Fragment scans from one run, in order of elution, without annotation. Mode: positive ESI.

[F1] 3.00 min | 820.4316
mass/charge | relative abundance
---: | ---:
300.194 | 999
201.122 | 643
463.257 | 309
116.071 | 287
670.333 | 245
301.198 | 200
173.129 | 187
255.172 | 165
588.798 | 159
670.837 | 135
261.127 | 118
212.104 | 98
136.076 | 95
762.837 | 95
120.079 | 90
217.136 | 89
617.341 | 86
707.389 | 86
482.214 | 85
538.816 | 80
263.144 | 75
663.218 | 74
580.788 | 71
785.397 | 70
817.417 | 70
278.150 | 68
365.212 | 68
264.143 | 67

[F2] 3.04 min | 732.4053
mass/charge | relative abundance
---: | ---:
213.126 | 999
326.205 | 330
523.254 | 316
187.142 | 261
408.196 | 235
215.140 | 228
360.191 | 208
245.124 | 201
292.125 | 148
524.268 | 143
159.094 | 136
388.194 | 136
577.113 | 136
533.213 | 129
173.129 | 127
638.341 | 127
473.448 | 125
316.152 | 122
200.137 | 120
228.129 | 120
144.111 | 118
590.285 | 118
643.989 | 115
142.084 | 113
159.065 | 113
631.280 | 111
665.347 | 111
283.205 | 108

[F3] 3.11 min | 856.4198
mass/charge | relative abundance
---: | ---:
274.095 | 999
361.192 | 485
360.195 | 445
644.007 | 291
292.105 | 231
126.056 | 209
204.088 | 184
362.201 | 184
529.883 | 174
275.097 | 171
601.374 | 164
622.043 | 157
154.055 | 149
417.725 | 149
462.768 | 142
522.158 | 139
550.249 | 139
853.491 | 134
215.057 | 132
264.139 | 132
367.170 | 129
680.268 | 129
213.129 | 127
453.895 | 127
761.762 | 124
263.135 | 122
494.289 | 122
695.565 | 119

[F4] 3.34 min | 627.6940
mass/charge | relative abundance
---: | ---:
624.037 | 999
625.031 | 248
292.127 | 235
169.134 | 200
542.019 | 149
269.169 | 110
373.384 | 107
187.106 | 105
421.178 | 94
487.943 | 86
227.099 | 83
355.170 | 82
288.123 | 79
512.903 | 76
563.278 | 74
259.122 | 72
279.867 | 71
476.227 | 71
438.195 | 70
139.050 | 68
417.228 | 67
229.160 | 66
420.196 | 66
458.100 | 66
201.121 | 64
247.898 | 64
222.110 | 63
224.938 | 63

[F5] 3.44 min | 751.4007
mass/charge | relative abundance
---: | ---:
431.213 | 999
300.190 | 594
201.125 | 381
432.215 | 377
609.333 | 213
300.118 | 192
84.081 | 162
301.197 | 140
716.310 | 140
731.947 | 136
702.180 | 122
365.232 | 121
245.134 | 119
706.978 | 117
252.135 | 106
467.047 | 106
646.290 | 106
399.213 | 102
560.294 | 102
544.763 | 100
509.233 | 96
512.035 | 96
644.901 | 96
710.961 | 94
129.101 | 92
413.206 | 92
467.273 | 92
709.932 | 92

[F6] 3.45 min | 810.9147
mass/charge | relative abundance
---: | ---:
360.190 | 999
300.196 | 170
361.197 | 127
580.792 | 116
613.359 | 97
638.743 | 97
435.251 | 92
519.302 | 90
723.269 | 90
326.995 | 84
633.746 | 84
644.229 | 84
712.010 | 84
763.819 | 84
213.122 | 82
577.123 | 82
251.150 | 80
385.055 | 80
200.133 | 79
301.188 | 79
349.137 | 79
257.122 | 77
459.265 | 77
448.206 | 75
463.263 | 75
543.347 | 75
629.646 | 75
709.004 | 75

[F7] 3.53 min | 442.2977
mass/charge | relative abundance
---: | ---:
442.293 | 999
227.148 | 171
115.967 | 163
296.370 | 139
313.160 | 131
190.928 | 128
384.072 | 125
330.185 | 118
238.888 | 115
321.812 | 115
213.031 | 112
155.087 | 110
290.828 | 110
396.220 | 110
333.209 | 107
347.155 | 104
203.141 | 102
259.794 | 102
237.067 | 99
359.180 | 93
125.997 | 91
288.898 | 91
341.242 | 91
173.046 | 88
283.054 | 88
437.158 | 88
169.025 | 83
291.135 | 83

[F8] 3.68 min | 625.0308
mass/charge | relative abundance
---: | ---:
622.029 | 999
623.033 | 168
540.007 | 167
477.990 | 55
558.016 | 42
455.987 | 35
475.994 | 34
415.973 | 23
413.976 | 22
393.971 | 21
331.954 | 19
541.005 | 17
351.961 | 15
291.939 | 12
125.991 | 11
289.944 | 11

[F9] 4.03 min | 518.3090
mass/charge | relative abundance
---: | ---:
518.302 | 999
413.273 | 291
516.265 | 187
414.272 | 182
431.279 | 168
360.137 | 134
113.026 | 123
400.764 | 123
482.209 | 118
501.301 | 118
295.086 | 102
385.218 | 100
458.777 | 100
345.032 | 96
500.285 | 96
370.792 | 93
140.071 | 89
269.977 | 89
380.069 | 89
435.241 | 89
175.065 | 86
429.924 | 86
503.378 | 86
372.262 | 84
401.298 | 84
115.040 | 82
163.110 | 82
332.925 | 80

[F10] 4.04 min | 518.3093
mass/charge | relative abundance
---: | ---:
518.312 | 999
413.263 | 384
482.277 | 317
418.657 | 199
160.930 | 196
134.060 | 161
112.038 | 156
426.280 | 137
451.243 | 137
107.072 | 132
516.270 | 132
257.022 | 129
173.057 | 124
353.195 | 121
389.119 | 121
415.795 | 121
420.929 | 115
418.090 | 113
430.318 | 113
239.004 | 110
345.900 | 110
453.916 | 110
372.874 | 107
384.123 | 107
424.178 | 107
128.028 | 105
371.164 | 105
82.944 | 102

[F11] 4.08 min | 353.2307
mass/charge | relative abundance
---: | ---:
353.227 | 999
198.145 | 145
219.071 | 134
287.089 | 132
131.086 | 130
202.895 | 126
333.173 | 126
284.037 | 124
287.116 | 113
155.953 | 109
123.119 | 107
147.120 | 107
93.068 | 104
320.997 | 104
170.970 | 102
275.834 | 102
299.214 | 102
257.111 | 100
283.053 | 98
256.875 | 96
127.039 | 92
135.015 | 89
248.110 | 89
271.155 | 89
289.950 | 89
239.094 | 87
239.178 | 87
285.186 | 87

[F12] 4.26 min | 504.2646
mass/charge | relative abundance
---: | ---:
504.266 | 999
486.270 | 142
109.094 | 87
487.253 | 87
389.014 | 76
180.027 | 68
482.246 | 67
352.878 | 63
502.696 | 63
444.212 | 60
188.914 | 59
309.029 | 59
134.970 | 56
240.963 | 56
313.949 | 55
374.661 | 54
375.095 | 54
406.929 | 54
406.989 | 54
320.977 | 52
357.942 | 52
393.030 | 51
445.217 | 51
313.277 | 50
371.023 | 50
383.859 | 50
358.068 | 49
172.107 | 47

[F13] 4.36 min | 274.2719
mass/charge | relative abundance
---: | ---:
274.275 | 999
91.052 | 226
134.987 | 142
114.918 | 139
204.890 | 139
192.119 | 137
127.060 | 135
158.933 | 132
206.881 | 130
206.103 | 127
97.100 | 120
202.125 | 115
133.013 | 113
271.122 | 110
212.920 | 106
177.080 | 103
203.053 | 101
208.957 | 98
210.923 | 98
95.085 | 96
206.973 | 91
168.017 | 82
246.912 | 79
232.928 | 74
152.946 | 72
239.934 | 70
170.015 | 67
243.055 | 67

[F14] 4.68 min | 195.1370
mass/charge | relative abundance
---: | ---:
135.043 | 999
107.047 | 967
174.989 | 187
136.046 | 155
98.059 | 140
113.963 | 96
177.917 | 94
137.069 | 92
117.935 | 88
152.938 | 88
140.106 | 84
120.937 | 82
179.081 | 82
168.929 | 76
79.051 | 74
103.023 | 74
170.944 | 72
136.927 | 68
162.899 | 66
92.860 | 44

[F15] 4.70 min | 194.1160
mass/charge | relative abundance
---: | ---:
135.043 | 999
107.048 | 619
107.963 | 105
188.921 | 88
136.047 | 87
179.960 | 80
173.015 | 77
166.111 | 76
194.120 | 71
111.958 | 68
132.968 | 55
136.111 | 51
144.907 | 48
150.875 | 40
170.918 | 37
176.977 | 37
106.073 | 35
172.954 | 35

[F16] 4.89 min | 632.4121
mass/charge | relative abundance
---: | ---:
355.264 | 999
356.267 | 281
465.253 | 220
373.274 | 192
447.244 | 172
466.257 | 70
374.277 | 65
483.264 | 63
357.271 | 48
448.244 | 45
431.277 | 39
337.255 | 31
428.772 | 28
245.154 | 24
410.257 | 21
419.262 | 21
428.265 | 19
401.249 | 19
410.765 | 14
449.249 | 14
227.147 | 13
419.764 | 13
429.232 | 13
401.751 | 12
259.169 | 12
484.266 | 12
161.132 | 11
199.149 | 11

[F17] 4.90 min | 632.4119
mass/charge | relative abundance
---: | ---:
355.263 | 999
356.266 | 276
465.252 | 227
373.275 | 201
447.244 | 169
374.278 | 66
466.256 | 63
483.262 | 55
357.269 | 49
337.250 | 46
431.274 | 45
428.268 | 32
419.263 | 31
448.243 | 28
245.152 | 21
429.232 | 21
437.272 | 20
467.255 | 20
319.245 | 20
437.778 | 19
410.255 | 18
227.179 | 15
432.283 | 14
410.758 | 14
241.197 | 12
375.273 | 12
147.115 | 11
199.149 | 11

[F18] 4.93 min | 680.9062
mass/charge | relative abundance
---: | ---:
355.262 | 999
373.274 | 416
356.263 | 237
465.253 | 166
447.239 | 130
437.274 | 112
437.774 | 70
374.281 | 69
357.272 | 69
337.253 | 57
545.208 | 51
466.261 | 49
410.255 | 47
651.383 | 45
287.796 | 43
483.259 | 42
527.208 | 38
632.399 | 38
385.246 | 37
613.392 | 37
489.243 | 36
557.178 | 36
195.104 | 35
245.142 | 35
477.761 | 34
392.253 | 33
457.255 | 33
247.162 | 33

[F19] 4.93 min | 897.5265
mass/charge | relative abundance
---: | ---:
489.235 | 999
491.235 | 307
431.278 | 250
490.241 | 227
453.259 | 100
855.526 | 72
492.232 | 64
651.877 | 51
489.317 | 50
465.251 | 49
857.531 | 47
861.562 | 46
449.289 | 44
355.279 | 43
432.283 | 40
373.270 | 39
453.219 | 35
485.245 | 33
493.235 | 33
454.270 | 32
80.946 | 31
897.514 | 31
483.266 | 30
660.391 | 29
862.563 | 29
642.879 | 28
891.447 | 28
82.944 | 27

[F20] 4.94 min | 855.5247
mass/charge | relative abundance
---: | ---:
855.526 | 999
465.252 | 839
447.246 | 438
483.260 | 275
466.257 | 183
431.277 | 101
448.246 | 99
484.270 | 66
453.260 | 65
631.045 | 65
484.224 | 59
542.256 | 56
652.412 | 54
457.257 | 52
449.251 | 51
616.712 | 51
207.104 | 49
662.043 | 47
429.015 | 46
467.259 | 45
309.128 | 43
456.743 | 43
535.275 | 42
307.164 | 40
681.125 | 40
754.126 | 40
457.314 | 39
504.210 | 39

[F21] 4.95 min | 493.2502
mass/charge | relative abundance
---: | ---:
465.252 | 999
447.242 | 758
431.283 | 320
448.252 | 264
466.251 | 247
429.228 | 148
432.279 | 145
449.245 | 133
411.219 | 102
483.262 | 98
453.263 | 85
467.256 | 80
355.265 | 75
82.944 | 57
331.154 | 57
423.202 | 57
136.920 | 55
241.009 | 55
145.099 | 52
395.188 | 52
229.077 | 48
456.728 | 48
356.274 | 46
105.069 | 44
451.229 | 44
491.253 | 44
448.729 | 42
377.197 | 39

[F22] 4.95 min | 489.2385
mass/charge | relative abundance
---: | ---:
447.241 | 999
431.279 | 832
465.249 | 804
453.263 | 369
411.224 | 326
80.947 | 321
355.265 | 301
456.243 | 271
433.248 | 263
199.147 | 233
429.232 | 223
483.266 | 215
393.218 | 207
413.223 | 200
448.244 | 195
179.037 | 182
402.209 | 177
356.267 | 162
449.245 | 157
404.733 | 139
164.119 | 134
313.143 | 131
299.135 | 126
82.942 | 124
342.954 | 124
435.034 | 124
147.115 | 119
320.017 | 119

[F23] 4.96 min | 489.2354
mass/charge | relative abundance
---: | ---:
447.244 | 999
465.249 | 934
431.272 | 659
411.216 | 402
453.262 | 307
483.256 | 246
448.237 | 216
429.233 | 199
432.283 | 199
82.945 | 196
449.292 | 165
80.946 | 149
438.242 | 147
466.252 | 133
433.238 | 104
430.238 | 101
456.249 | 97
219.069 | 95
447.744 | 95
453.417 | 95
355.262 | 93
406.773 | 92
264.943 | 90
185.100 | 88
191.033 | 86
137.053 | 84
261.109 | 83
378.086 | 83

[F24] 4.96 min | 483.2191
mass/charge | relative abundance
---: | ---:
465.253 | 999
447.243 | 939
448.244 | 294
313.278 | 247
456.244 | 182
466.245 | 172
429.228 | 156
457.241 | 141
355.026 | 120
337.259 | 116
411.721 | 114
355.262 | 99
431.279 | 99
451.249 | 99
110.074 | 91
367.068 | 91
393.224 | 91
130.085 | 89
342.836 | 89
426.202 | 89
334.066 | 87
440.171 | 87
295.235 | 81
316.198 | 81
468.258 | 81
129.070 | 77
298.166 | 75
276.228 | 72

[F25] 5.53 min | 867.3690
mass/charge | relative abundance
---: | ---:
453.168 | 999
454.170 | 399
455.168 | 143
576.289 | 51
456.176 | 50
86.097 | 38
233.042 | 37
689.047 | 37
569.550 | 35
394.323 | 34
470.943 | 32
226.961 | 31
792.024 | 31
468.052 | 29
585.218 | 29
475.175 | 28
728.027 | 28
564.350 | 27
702.755 | 25
745.860 | 25
797.869 | 24
615.465 | 24
849.880 | 24
345.822 | 23
377.260 | 23
438.177 | 23
746.023 | 23
550.332 | 22

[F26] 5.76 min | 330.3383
mass/charge | relative abundance
---: | ---:
330.339 | 999
88.073 | 256
111.042 | 149
204.928 | 124
97.992 | 123
221.966 | 121
136.932 | 107
210.921 | 98
79.051 | 95
223.967 | 84
301.838 | 84
312.909 | 84
84.077 | 82
93.069 | 82
179.080 | 79
190.877 | 72
238.860 | 72
309.945 | 70
106.087 | 63
248.921 | 63
307.043 | 63
194.888 | 61
275.829 | 61
282.036 | 61
211.856 | 60
275.881 | 60
208.887 | 56
264.084 | 56

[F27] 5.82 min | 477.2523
mass/charge | relative abundance
---: | ---:
449.258 | 999
431.247 | 976
413.242 | 243
432.252 | 224
450.263 | 220
468.274 | 135
396.219 | 109
451.259 | 106
271.095 | 103
184.891 | 85
198.916 | 80
281.881 | 78
407.288 | 77
410.223 | 77
457.100 | 77
327.942 | 75
357.301 | 75
300.922 | 73
414.255 | 73
279.117 | 72
308.957 | 70
304.137 | 67
467.265 | 65
128.951 | 60
82.943 | 59
281.909 | 59
216.025 | 57
439.144 | 57

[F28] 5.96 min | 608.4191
mass/charge | relative abundance
---: | ---:
357.279 | 999
358.283 | 301
449.259 | 220
431.246 | 176
467.268 | 140
339.268 | 66
450.263 | 45
432.250 | 44
412.270 | 40
247.171 | 36
403.269 | 31
608.418 | 31
359.287 | 28
468.268 | 26
599.918 | 23
195.138 | 21
177.162 | 21
394.267 | 20
163.149 | 20
421.786 | 19
599.404 | 19
175.149 | 19
413.238 | 19
412.777 | 18
403.772 | 17
321.257 | 17
451.264 | 16
229.192 | 16

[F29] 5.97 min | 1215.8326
mass/charge | relative abundance
---: | ---:
823.539 | 999
824.543 | 469
825.545 | 144
431.255 | 54
829.559 | 45
826.546 | 28
827.544 | 21
437.264 | 18
828.535 | 15
432.261 | 14
627.895 | 13
627.390 | 13
830.555 | 12
449.269 | 11

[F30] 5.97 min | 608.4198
mass/charge | relative abundance
---: | ---:
357.279 | 999
358.281 | 279
449.257 | 211
431.248 | 165
467.268 | 120
412.775 | 65
432.248 | 61
608.418 | 47
339.267 | 47
403.771 | 47
450.263 | 45
415.278 | 42
468.268 | 40
403.276 | 37
359.288 | 36
221.152 | 32
275.203 | 32
247.171 | 30
243.211 | 29
421.275 | 29
394.770 | 25
453.252 | 23
149.133 | 23
394.263 | 23
340.269 | 21
229.197 | 20
395.220 | 19
209.149 | 18

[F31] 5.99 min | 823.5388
mass/charge | relative abundance
---: | ---:
823.536 | 999
627.894 | 216
431.253 | 176
627.396 | 139
357.275 | 118
618.394 | 96
437.199 | 88
432.255 | 85
467.276 | 81
628.399 | 79
628.913 | 72
415.286 | 69
449.259 | 62
450.258 | 61
618.357 | 43
617.306 | 41
429.229 | 40
592.374 | 40
431.174 | 35
620.390 | 35
434.173 | 34
515.016 | 34
789.331 | 33
451.179 | 32
805.263 | 32
587.870 | 31
429.111 | 30
472.265 | 30

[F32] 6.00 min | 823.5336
mass/charge | relative abundance
---: | ---:
823.539 | 999
431.253 | 153
449.258 | 93
437.195 | 76
450.265 | 75
357.282 | 66
627.391 | 62
415.282 | 52
680.025 | 52
415.211 | 49
619.446 | 44
437.258 | 41
761.484 | 35
627.894 | 34
468.273 | 33
628.395 | 33
763.219 | 32
325.177 | 28
572.635 | 27
743.317 | 27
609.377 | 26
358.287 | 26
429.207 | 26
803.975 | 24
821.525 | 23
467.274 | 23
215.179 | 22
412.210 | 22

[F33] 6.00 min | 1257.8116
mass/charge | relative abundance
---: | ---:
473.239 | 999
475.239 | 374
474.245 | 272
476.241 | 70
865.530 | 48
866.526 | 30
477.248 | 28
829.554 | 26
867.522 | 26
830.577 | 23
850.003 | 17
863.499 | 16
437.264 | 15
861.550 | 14
832.566 | 14
415.277 | 13
421.162 | 12
861.435 | 12
475.791 | 12
824.557 | 12
471.217 | 12
897.462 | 12
257.118 | 11
848.468 | 11
850.523 | 11
794.352 | 11
1052.353 | 10
831.533 | 10

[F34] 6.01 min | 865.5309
mass/charge | relative abundance
---: | ---:
473.241 | 999
475.244 | 241
437.263 | 184
474.241 | 164
80.947 | 134
475.796 | 89
476.298 | 81
466.799 | 70
438.263 | 53
825.543 | 53
824.536 | 52
358.289 | 50
516.015 | 45
459.216 | 45
449.264 | 43
618.312 | 42
456.260 | 41
357.273 | 41
619.374 | 38
477.243 | 38
823.543 | 38
355.276 | 37
476.207 | 37
671.846 | 36
853.048 | 36
125.131 | 35
842.510 | 35
471.151 | 34

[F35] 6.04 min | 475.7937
mass/charge | relative abundance
---: | ---:
449.258 | 999
437.264 | 602
289.154 | 426
280.149 | 312
415.277 | 283
413.236 | 248
104.105 | 230
467.272 | 222
431.247 | 206
279.813 | 198
432.246 | 198
337.209 | 185
81.069 | 180
473.194 | 166
184.075 | 159
468.276 | 159
147.118 | 156
354.285 | 153
250.180 | 148
282.147 | 140
80.946 | 137
355.230 | 135
403.071 | 135
433.295 | 135
338.274 | 127
431.482 | 127
473.332 | 127
427.211 | 124

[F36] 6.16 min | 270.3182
mass/charge | relative abundance
---: | ---:
270.317 | 999
186.222 | 246
152.978 | 66
114.970 | 50
86.094 | 46
92.058 | 44
98.984 | 42
149.033 | 41
142.023 | 39
207.112 | 38
165.092 | 37
86.060 | 32
106.089 | 32
163.037 | 32
82.943 | 31
138.938 | 31
152.904 | 30
102.126 | 22
85.064 | 20

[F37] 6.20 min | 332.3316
mass/charge | relative abundance
---: | ---:
240.270 | 999
332.333 | 849
91.054 | 803
330.333 | 110
265.895 | 99
92.056 | 76
199.030 | 74
309.123 | 74
261.008 | 72
149.896 | 69
122.972 | 65
213.171 | 65
325.167 | 64
116.920 | 62
176.938 | 62
243.864 | 62
276.109 | 58
207.038 | 57
235.093 | 57
241.267 | 57
105.030 | 46

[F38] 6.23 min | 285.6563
mass/charge | relative abundance
---: | ---:
184.073 | 999
196.882 | 609
246.142 | 585
85.102 | 524
137.135 | 524
210.952 | 524
124.999 | 512
192.979 | 487
195.170 | 475
197.919 | 463
118.966 | 439
131.002 | 439
143.003 | 439
195.112 | 439
222.185 | 439
261.062 | 426
244.177 | 402
112.989 | 390
125.097 | 365
245.140 | 365
217.020 | 341
243.889 | 341
235.893 | 256
262.932 | 256

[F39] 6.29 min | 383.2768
mass/charge | relative abundance
---: | ---:
383.279 | 999
190.931 | 97
179.106 | 76
118.963 | 75
268.871 | 75
230.067 | 73
153.054 | 71
182.842 | 70
194.876 | 70
107.082 | 68
115.964 | 62
164.929 | 62
227.958 | 60
97.030 | 59
121.061 | 57
192.978 | 56
181.080 | 51
219.174 | 51
252.034 | 43
291.020 | 40
296.932 | 38
332.233 | 35
158.896 | 32

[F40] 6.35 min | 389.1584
mass/charge | relative abundance
---: | ---:
229.033 | 999
323.076 | 818
247.046 | 761
287.056 | 509
211.023 | 380
305.062 | 365
248.044 | 309
91.053 | 299
249.036 | 211
325.049 | 179
269.044 | 171
306.062 | 159
307.061 | 125
386.323 | 125
324.073 | 122
141.056 | 118
290.036 | 118
84.063 | 115
267.085 | 110
283.116 | 108
288.058 | 108
246.029 | 100
192.993 | 95
145.051 | 93
161.097 | 93
207.968 | 93
199.023 | 91
367.258 | 91

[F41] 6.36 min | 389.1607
mass/charge | relative abundance
---: | ---:
247.047 | 999
229.034 | 526
211.024 | 490
323.075 | 380
287.055 | 378
248.043 | 321
288.056 | 230
305.084 | 152
322.845 | 141
269.046 | 139
133.104 | 137
289.056 | 127
91.052 | 116
387.309 | 116
195.102 | 110
231.037 | 103
80.944 | 89
387.157 | 87
90.977 | 85
104.105 | 85
124.995 | 82
165.067 | 82
324.079 | 80
257.014 | 72
115.963 | 70
279.862 | 70
339.318 | 68
230.034 | 65

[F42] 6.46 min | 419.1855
mass/charge | relative abundance
---: | ---:
419.183 | 999
412.309 | 142
269.069 | 133
148.035 | 107
146.038 | 105
158.966 | 105
401.106 | 103
184.079 | 100
134.953 | 92
185.003 | 86
83.059 | 84
217.018 | 84
236.100 | 84
285.114 | 82
376.290 | 82
105.071 | 80
413.324 | 80
146.982 | 78
82.944 | 76
164.993 | 76
322.151 | 76
323.097 | 76
164.931 | 72
221.054 | 72
375.007 | 72
399.807 | 72
354.794 | 66
321.136 | 64

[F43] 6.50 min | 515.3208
mass/charge | relative abundance
---: | ---:
515.321 | 999
185.046 | 103
381.179 | 102
343.089 | 92
174.913 | 89
330.786 | 89
90.979 | 83
156.977 | 80
278.285 | 77
261.104 | 72
206.919 | 66
344.905 | 66
164.913 | 63
413.201 | 61
265.113 | 60
461.205 | 60
148.907 | 56
228.900 | 56
229.919 | 55
159.022 | 53
209.182 | 52
117.960 | 50
146.979 | 49
303.944 | 44
341.811 | 41
492.210 | 41
513.231 | 39
355.788 | 31

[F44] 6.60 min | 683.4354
mass/charge | relative abundance
---: | ---:
683.434 | 999
528.370 | 73
394.262 | 69
475.246 | 69
158.955 | 67
547.363 | 65
148.073 | 63
342.016 | 57
365.877 | 55
285.988 | 54
499.128 | 54
675.028 | 54
334.300 | 53
325.046 | 52
203.045 | 50
546.353 | 50
605.372 | 50
225.044 | 48
128.953 | 46
289.114 | 46
457.145 | 46
508.138 | 46
146.983 | 45
324.178 | 45
621.397 | 45
256.829 | 44
280.945 | 44
311.013 | 44

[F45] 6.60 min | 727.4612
mass/charge | relative abundance
---: | ---:
727.461 | 999
542.496 | 310
264.269 | 207
184.072 | 176
666.484 | 167
543.490 | 131
343.149 | 126
179.075 | 124
258.902 | 124
411.189 | 119
512.287 | 117
513.314 | 114
420.173 | 112
216.909 | 107
340.219 | 98
414.450 | 98
600.166 | 98
282.279 | 95
505.314 | 95
557.007 | 95
544.507 | 91
330.934 | 86
344.127 | 86
652.007 | 86
376.768 | 83
496.953 | 81
725.543 | 81
387.177 | 79

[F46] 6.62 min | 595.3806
mass/charge | relative abundance
---: | ---:
595.375 | 999
184.890 | 157
179.040 | 146
311.292 | 134
259.117 | 127
86.094 | 121
388.849 | 118
346.260 | 116
90.978 | 112
283.267 | 112
164.917 | 109
285.157 | 107
158.965 | 105
407.283 | 105
276.840 | 102
171.061 | 100
218.989 | 98
113.094 | 93
155.067 | 91
163.906 | 91
476.169 | 89
479.223 | 89
431.248 | 86
546.304 | 86
560.989 | 84
339.101 | 82
184.076 | 77
327.235 | 77

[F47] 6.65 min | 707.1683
mass/charge | relative abundance
---: | ---:
184.074 | 999
707.168 | 322
125.003 | 71
86.095 | 63
185.077 | 50
186.082 | 47
337.116 | 44
264.269 | 40
689.328 | 33
374.221 | 32
574.122 | 30
313.244 | 30
195.006 | 29
269.852 | 28
244.867 | 27
393.780 | 26
315.190 | 25
589.395 | 25
377.966 | 24
492.312 | 23
563.000 | 23
504.825 | 22
634.447 | 22
248.880 | 21
176.078 | 21
291.138 | 21
329.815 | 21
258.974 | 20

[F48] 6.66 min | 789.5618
mass/charge | relative abundance
---: | ---:
184.074 | 999
789.565 | 813
86.096 | 149
772.521 | 133
541.173 | 116
343.224 | 109
144.083 | 106
105.062 | 100
311.169 | 98
416.353 | 98
117.962 | 96
208.072 | 95
308.967 | 89
418.885 | 89
572.302 | 86
573.333 | 86
363.202 | 82
390.228 | 82
570.997 | 82
413.144 | 78
326.043 | 75
448.302 | 75
184.886 | 73
195.097 | 71
373.312 | 69
411.015 | 69
262.923 | 67
785.523 | 67

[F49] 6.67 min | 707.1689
mass/charge | relative abundance
---: | ---:
184.074 | 999
707.168 | 617
185.076 | 156
344.136 | 61
567.579 | 40
252.884 | 39
593.233 | 36
628.178 | 34
373.108 | 33
510.807 | 33
315.198 | 33
317.212 | 33
705.481 | 33
86.098 | 32
498.106 | 31
158.016 | 30
341.014 | 30
408.309 | 30
669.004 | 30
90.978 | 29
186.076 | 29
343.002 | 29
532.306 | 29
372.113 | 28
384.848 | 28
417.244 | 28
527.731 | 28
566.561 | 28

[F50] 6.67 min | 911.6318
mass/charge | relative abundance
---: | ---:
911.629 | 999
389.013 | 117
853.670 | 96
434.815 | 93
471.351 | 82
473.836 | 80
581.746 | 80
200.949 | 77
371.171 | 75
642.566 | 72
268.992 | 71
344.815 | 71
734.102 | 71
463.339 | 69
139.053 | 67
523.159 | 66
715.973 | 66
661.056 | 64
770.626 | 64
839.657 | 64
742.583 | 63
227.959 | 61
117.956 | 59
226.953 | 59
444.147 | 59
292.262 | 58
359.247 | 58
794.612 | 58

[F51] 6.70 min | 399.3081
mass/charge | relative abundance
---: | ---:
399.309 | 999
298.276 | 158
184.065 | 94
159.023 | 90
296.291 | 70
174.863 | 68
319.984 | 68
358.230 | 68
345.237 | 61
83.057 | 59
224.880 | 55
272.832 | 55
287.132 | 55
252.831 | 54
221.002 | 51
246.101 | 49
135.971 | 48
145.997 | 48
286.158 | 48
316.105 | 48
126.962 | 45
355.147 | 45
184.981 | 43
378.868 | 42
215.981 | 41
304.172 | 41

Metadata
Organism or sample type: Clostridium cadaveris
Instrument: maXis
Sample: strain: Clostridium cadaveris CC88A; extract: methanol; medium: fecal culture medium with bile salts; material: bacterial culture; time: 72 h anaerobic incubation; method: polar C18 reverse phase, positive ESI, maXis Q-ToF
Project: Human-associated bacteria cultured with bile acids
